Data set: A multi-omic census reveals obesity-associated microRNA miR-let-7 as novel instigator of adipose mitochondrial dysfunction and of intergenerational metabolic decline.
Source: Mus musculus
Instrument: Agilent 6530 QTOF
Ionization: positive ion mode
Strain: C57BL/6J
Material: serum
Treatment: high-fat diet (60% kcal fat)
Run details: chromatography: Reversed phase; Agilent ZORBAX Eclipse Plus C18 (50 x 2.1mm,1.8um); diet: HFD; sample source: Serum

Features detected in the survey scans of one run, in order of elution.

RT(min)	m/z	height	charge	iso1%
3.83	277.127	4.0e3	1	14
3.83	356.228	3.9e3	-	-
3.83	359.835	1.9e3	-	-
3.83	365.495	1.7e3	3	51
3.83	542.258	1.4e3	-	-
3.83	90.508	1.1e3	-	-
3.83	812.413	9.3e2	-	-
3.83	378.206	8.5e2	-	-
3.83	219.122	1.3e3	-	-
3.83	272.169	1.0e3	-	-
3.83	429.149	7.9e2	-	-
3.84	399.104	1.5e3	-	-
3.84	207.115	1.2e3	-	-
3.84	333.115	1.2e3	-	-
3.84	621.715	8.6e2	-	-
3.84	151.035	8.5e2	-	-
3.84	207.986	7.7e2	-	-
3.84	480.220	1.3e3	-	-
3.85	261.141	1.2e3	-	-
3.85	305.122	7.0e2	-	-
3.85	263.080	6.8e2	-	-
3.85	405.198	2.8e3	-	-
3.86	199.143	2.5e3	-	-
3.86	351.702	1.1e3	-	-
3.86	224.128	9.1e2	-	-
3.86	363.519	8.3e2	-	-
3.86	140.069	4.2e3	-	-
3.86	136.051	1.5e3	-	-
3.86	156.044	9.9e2	-	-
3.86	110.013	9.3e2	-	-
3.87	194.120	1.2e3	-	-
3.88	100.156	3.7e3	-	-
3.88	154.969	1.3e3	-	-
3.88	183.991	7.0e2	-	-
3.88	376.159	7.0e2	-	-
3.88	433.250	2.3e3	2	50
3.88	456.747	1.4e3	2	60
3.89	254.137	3.5e3	-	-
3.89	173.081	1.9e3	-	-
3.89	419.313	8.5e2	-	-
